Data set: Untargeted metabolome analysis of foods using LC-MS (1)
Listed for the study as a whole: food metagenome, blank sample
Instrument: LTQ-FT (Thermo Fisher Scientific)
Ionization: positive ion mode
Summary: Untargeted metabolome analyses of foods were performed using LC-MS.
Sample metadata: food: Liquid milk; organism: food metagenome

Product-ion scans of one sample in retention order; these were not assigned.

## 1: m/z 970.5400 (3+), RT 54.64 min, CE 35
547.980 63
576.453 116
730.994 155
742.454 70
795.714 145
859.841 170
882.464 60
894.068 142
898.589 105
908.629 123
916.422 86
931.739 999
932.844 67
941.313 441
997.810 127
1029.552 233
1030.451 69
1054.312 64
1084.456 78
1085.106 159
1094.831 71
1151.811 120
1152.908 55
1192.514 134
1193.552 55
1235.429 501
1236.302 62
1320.387 62
1340.184 380
1340.994 685
1397.149 86
1449.581 75
1450.596 59
1758.813 104
1759.758 77
1974.067 69

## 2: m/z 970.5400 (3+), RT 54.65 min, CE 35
576.653 141
731.419 154
795.443 59
796.147 61
850.060 67
860.070 102
880.214 72
882.917 66
894.364 109
898.623 94
908.859 80
916.416 68
932.066 999
933.163 75
941.440 355
942.138 135
997.830 115
1029.437 176
1030.494 131
1084.873 159
1085.618 105
1094.675 77
1151.816 96
1152.796 113
1192.512 83
1193.535 81
1235.509 279
1236.215 290
1341.106 952
1397.640 118
1449.681 67
1759.702 60
1910.516 60
1961.897 73
1990.262 133
1992.668 183

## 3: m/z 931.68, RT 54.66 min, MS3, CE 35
355.422 139
409.055 75
421.309 99
475.328 191
503.797 160
558.863 52
567.724 88
570.498 155
574.967 304
625.517 37
654.510 157
659.052 131
714.179 221
730.644 131
745.985 136
753.645 226
780.495 94
783.412 89
801.130 76
803.424 92
817.080 151
824.512 68
834.483 45
842.941 160
859.997 243
860.701 80
879.906 60
882.674 856
893.991 999

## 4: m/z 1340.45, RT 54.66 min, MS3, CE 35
573.552 371
609.348 338
668.596 154
776.241 261
956.384 272
968.334 154
1013.910 802
1017.214 803
1020.769 574
1029.477 204
1072.454 259
1075.589 313
1076.793 153
1081.911 999
1092.790 189
1128.970 479
1130.259 228
1131.860 151
1136.654 688
1157.952 440
1203.336 233
1206.432 153
1211.663 521
1213.740 558
1226.117 239
1230.958 591
1242.147 282
1242.894 387
1258.576 168
1259.593 339
1275.905 954
1283.633 237
1291.558 433
1302.461 312
1313.640 152
1317.006 664

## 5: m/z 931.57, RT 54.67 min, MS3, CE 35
280.269 49
339.410 72
405.229 115
461.220 651
563.678 240
649.563 94
654.605 175
686.939 144
711.668 304
737.062 582
757.405 280
758.685 320
759.455 341
824.503 440
843.562 274
849.408 276
864.502 87
874.707 992
888.549 138
893.975 999
901.153 180
902.556 298
908.338 373

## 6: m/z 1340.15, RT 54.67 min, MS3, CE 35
833.709 999
977.363 550
1006.987 865
1267.618 715

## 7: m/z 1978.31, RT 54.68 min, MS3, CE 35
1750.200 81
1802.672 64
1848.372 61
1860.665 76
1866.383 116
1872.011 536
1874.629 171
1888.677 203
1890.969 219
1897.537 64
1908.581 872
1922.758 88
1928.653 563
1930.672 134
1931.628 210
1933.621 62
1934.543 88
1936.352 745
1937.058 933
1940.245 77
1940.948 92
1942.247 82
1954.437 113
1957.534 196
1959.015 76
1960.312 999
1963.647 68
1965.421 61
1966.515 246
1967.835 178
1968.947 411
1970.577 510
1971.747 258
1973.653 123
1975.069 207
1976.622 282

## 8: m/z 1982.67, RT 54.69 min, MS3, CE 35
1762.462 120
1766.003 112
1801.303 206
1820.662 190
1887.584 177
1890.878 171
1894.975 593
1899.228 196
1900.406 999
1905.820 320
1908.401 126
1918.925 116
1919.797 285
1920.640 171
1924.583 181
1931.215 130
1933.187 104
1935.850 116
1941.654 247
1946.321 396
1947.122 162
1950.643 141
1956.009 472
1957.296 221
1958.370 554
1960.462 947
1962.174 274
1966.221 463
1968.813 180
1971.615 211
1972.626 246
1974.788 363
1976.323 306
1977.849 596
1979.215 350
1980.499 946

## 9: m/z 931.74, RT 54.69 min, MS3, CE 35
401.475 285
458.484 63
471.796 48
504.473 297
640.945 731
704.866 216
759.000 254
771.436 490
773.415 247
809.707 378
810.439 190
815.317 300
887.784 999
888.396 353
893.978 661

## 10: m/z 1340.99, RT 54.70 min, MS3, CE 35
421.275 141
517.505 336
581.627 271
609.446 280
633.655 156
719.579 172
720.945 158
722.170 370
731.438 655
849.719 205
866.549 274
888.234 132
893.923 142
914.755 208
990.601 129
1017.851 156
1020.786 157
1027.604 300
1048.200 217
1095.440 150
1104.690 250
1112.492 394
1125.658 237
1131.857 191
1150.211 224
1163.311 297
1177.658 378
1186.189 659
1187.765 283
1190.255 350
1206.733 343
1212.375 484
1242.532 999
1258.995 307
1318.445 323
1323.499 321

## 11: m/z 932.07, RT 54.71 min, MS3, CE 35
263.160 485
405.305 39
518.135 207
571.413 37
616.414 63
630.465 55
640.532 40
672.421 315
677.333 100
711.514 111
712.808 43
729.897 125
752.701 46
753.819 129
783.310 21
786.339 303
807.518 157
824.628 88
825.999 420
826.706 235
865.762 57
882.680 584
883.494 145
884.780 267
888.406 546
890.749 255
893.935 999
898.463 119

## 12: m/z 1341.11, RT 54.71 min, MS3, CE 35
556.064 518
719.616 160
720.543 121
752.379 258
767.301 163
854.670 124
947.610 286
983.797 133
987.927 115
993.908 206
994.913 326
1010.202 163
1021.048 213
1022.002 358
1047.526 176
1056.288 330
1061.792 104
1084.404 201
1095.686 196
1129.665 236
1176.589 245
1190.002 406
1203.676 104
1204.994 220
1212.176 118
1220.538 221
1230.940 276
1231.747 232
1253.773 128
1276.313 703
1278.011 118
1278.726 118
1285.744 212
1317.947 282
1319.640 173
1323.190 999

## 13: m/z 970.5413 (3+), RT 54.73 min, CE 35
576.415 87
730.872 89
742.506 92
795.652 130
859.811 261
882.847 144
894.317 136
931.950 839
940.975 154
941.619 431
997.742 114
1029.582 265
1030.449 93
1054.725 97
1085.074 242
1113.365 108
1151.733 87
1192.482 134
1193.589 138
1235.458 495
1236.287 187
1340.109 95
1340.728 999
1341.348 156
1449.593 100
1758.832 84
1933.724 142
1946.389 138
1951.713 87
1958.633 184
1960.041 134
1975.757 219
1977.165 127
1994.835 214
1996.780 198
1998.574 306

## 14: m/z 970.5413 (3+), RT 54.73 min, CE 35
576.474 133
795.510 227
859.559 349
880.106 128
931.481 904
940.981 718
1029.416 264
1084.510 274
1114.154 224
1116.709 127
1192.621 203
1235.176 772
1340.309 999
1396.819 166
1449.553 251
1645.654 123
1758.697 238
1860.165 125
1917.648 688
1919.437 139
1930.281 262
1934.826 148
1936.950 169
1940.410 133
1942.505 129
1950.764 118
1960.651 170
1961.320 277
1968.776 336
1978.860 669
1985.242 365
1989.742 162
1991.690 430
1993.089 127
1994.579 826
1996.187 159

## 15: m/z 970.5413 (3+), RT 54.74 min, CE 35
576.619 124
633.331 90
731.256 169
795.507 67
859.861 221
880.314 83
882.841 83
894.516 99
899.740 90
908.846 92
916.436 79
932.108 999
932.897 81
941.377 403
942.142 165
1029.385 183
1030.539 177
1085.045 210
1094.844 106
1151.723 91
1193.506 97
1228.147 99
1235.501 188
1236.140 342
1236.767 136
1321.578 67
1340.610 393
1341.415 604
1397.647 94
1449.551 72
1450.557 96
1759.922 75
1925.505 728
1963.831 75
1965.779 145
1970.349 116

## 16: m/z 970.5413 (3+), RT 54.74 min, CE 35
576.790 105
731.290 65
860.793 168
880.323 83
881.171 87
883.148 81
894.869 80
899.783 71
909.238 101
910.355 76
932.544 999
941.370 244
942.103 161
942.798 250
1030.625 95
1031.479 111
1055.384 82
1085.360 97
1086.177 125
1153.885 89
1235.902 97
1236.545 240
1237.172 145
1341.513 730
1342.184 316
1450.563 68
1894.891 172
1906.695 76
1920.733 130
1972.962 72
1977.772 83
1983.503 304
1990.444 71
1991.714 94
1993.102 68
1995.555 210

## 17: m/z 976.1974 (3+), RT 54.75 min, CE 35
1133.338 29
1904.631 25
1907.124 35
1912.621 39
1919.339 35
1926.758 92
1934.100 33
1954.797 94
1961.321 74
1969.964 51
1973.259 132
1973.887 643
1982.006 131
1984.139 70
1986.027 999
1987.932 44
1993.644 24
1999.435 290

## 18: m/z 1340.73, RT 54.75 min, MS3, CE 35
567.490 212
640.821 95
719.945 249
773.462 95
783.176 358
783.792 98
865.699 999
868.451 121
894.420 72
916.265 257
946.344 177
968.702 194
974.586 304
976.431 256
1030.627 242
1037.493 285
1063.807 184
1093.703 228
1104.763 170
1130.807 325
1146.750 185
1161.086 356
1171.535 387
1192.693 243
1203.313 219
1205.603 91
1230.984 244
1234.829 557
1256.979 153
1258.786 618
1262.683 360
1275.870 115
1283.709 199
1318.097 575
1318.887 396
1326.420 316

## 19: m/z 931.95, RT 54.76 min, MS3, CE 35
310.301 124
458.141 97
517.540 155
546.908 114
561.858 100
567.481 146
596.942 133
623.679 93
626.666 95
655.283 79
698.542 91
730.345 80
737.217 100
740.042 91
770.895 161
783.246 422
787.311 196
801.375 643
802.159 623
804.278 90
807.392 218
826.277 174
841.624 158
849.594 280
850.988 197
852.788 114
856.225 777
860.794 227
861.969 131
868.508 122
882.698 999
889.208 103
894.065 449
908.494 311
916.529 169
921.590 193

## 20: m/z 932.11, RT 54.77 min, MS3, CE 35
436.397 103
457.997 328
546.983 157
559.203 47
603.518 475
617.373 153
641.184 63
643.877 29
647.584 144
656.209 167
711.544 97
716.969 75
719.558 188
722.028 304
730.576 64
756.882 190
787.508 184
795.420 229
801.209 103
803.475 318
807.432 49
812.050 180
825.042 59
826.796 350
851.114 94
856.240 302
862.057 90
864.790 76
880.501 125
882.887 489
887.667 223
888.452 288
894.388 999
895.384 36

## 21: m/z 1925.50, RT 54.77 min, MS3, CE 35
892.812 77
1705.408 50
1739.976 39
1745.141 62
1751.654 52
1760.909 50
1766.254 166
1767.114 81
1789.935 53
1807.038 83
1820.519 65
1827.540 69
1833.486 71
1836.364 210
1858.916 100
1863.655 46
1867.191 69
1872.009 98
1877.130 68
1879.442 302
1882.386 175
1884.680 62
1890.149 48
1891.338 72
1894.467 822
1897.744 60
1898.560 130
1899.854 999
1905.642 82
1908.843 141
1911.202 42
1912.166 35
1914.042 40
1915.845 215
1918.482 71
1921.336 113

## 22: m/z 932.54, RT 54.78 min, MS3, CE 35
440.795 155
477.348 247
585.032 327
708.909 47
776.578 96
808.169 358
809.614 147
850.640 194
880.093 999
883.102 627
889.011 421
889.618 131
894.861 882

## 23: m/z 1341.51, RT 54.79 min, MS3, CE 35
488.023 65
583.890 107
668.502 185
1046.223 223
1150.927 125
1153.793 146
1242.801 145
1262.943 140
1276.929 176
1284.150 349
1296.542 146
1318.720 999

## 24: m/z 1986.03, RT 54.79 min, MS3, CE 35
1629.117 68
1827.667 46
1847.942 87
1881.618 44
1883.132 61
1891.453 159
1898.364 172
1914.976 105
1917.930 517
1921.052 270
1922.656 40
1925.471 57
1931.196 324
1935.680 92
1940.495 166
1941.539 279
1946.153 79
1948.724 40
1953.479 740
1958.895 176
1961.723 67
1964.638 69
1965.259 486
1968.234 173
1969.985 166
1972.489 47
1973.578 303
1974.766 120
1976.662 56
1978.639 91
1979.329 72
1980.051 159
1981.521 999
1982.154 118
1982.927 65
1984.385 141

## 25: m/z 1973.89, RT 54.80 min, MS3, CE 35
1107.395 80
1804.885 52
1824.308 59
1849.241 237
1856.952 139
1869.258 54
1885.254 84
1896.922 51
1899.322 139
1903.475 50
1906.436 49
1907.078 47
1908.173 229
1916.320 71
1919.204 267
1922.029 203
1923.021 60
1924.588 86
1930.323 136
1930.925 366
1934.226 194
1935.021 117
1936.528 220
1937.242 202
1938.927 51
1940.274 207
1950.022 167
1952.708 213
1953.425 60
1954.102 364
1955.414 319
1956.962 999
1963.062 149
1968.107 143
1969.762 105
1970.445 81

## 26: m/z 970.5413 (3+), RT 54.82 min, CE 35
743.501 93
860.451 147
880.787 102
894.637 126
932.555 952
941.614 354
942.529 175
999.098 124
1029.461 123
1030.416 176
1085.557 160
1086.287 129
1152.747 96
1236.063 89
1236.754 349
1341.062 161
1341.942 999
1913.770 298
1915.311 148
1921.691 131
1940.721 99
1947.232 264
1950.176 141
1954.283 229
1955.605 216
1957.704 261
1966.621 592
1972.661 227
1977.585 122
1981.176 191
1987.587 243
1988.504 677
1989.410 105
1990.403 121
1996.726 132
1999.852 176

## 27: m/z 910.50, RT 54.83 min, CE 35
495.181 149
520.390 161
564.105 78
586.353 222
610.254 255
678.065 191
718.973 153
725.670 99
751.322 559
762.356 221
813.433 44
814.448 198
826.190 366
839.921 434
840.648 477
848.732 136
856.339 598
864.536 44
865.641 142
870.148 409
871.434 999
888.920 841

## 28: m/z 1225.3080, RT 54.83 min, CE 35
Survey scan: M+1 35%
620.167 150
691.992 383
758.001 338
832.138 132
834.500 999
837.615 465
883.837 951
902.191 500
928.468 128
941.229 683
982.668 390
1078.825 429
1094.610 458
1143.773 171
1146.871 807
1168.080 344
1206.443 143
1207.129 902

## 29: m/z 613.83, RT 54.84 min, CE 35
433.743 999
541.963 896

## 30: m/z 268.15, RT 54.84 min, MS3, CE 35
212.041 999
252.132 63
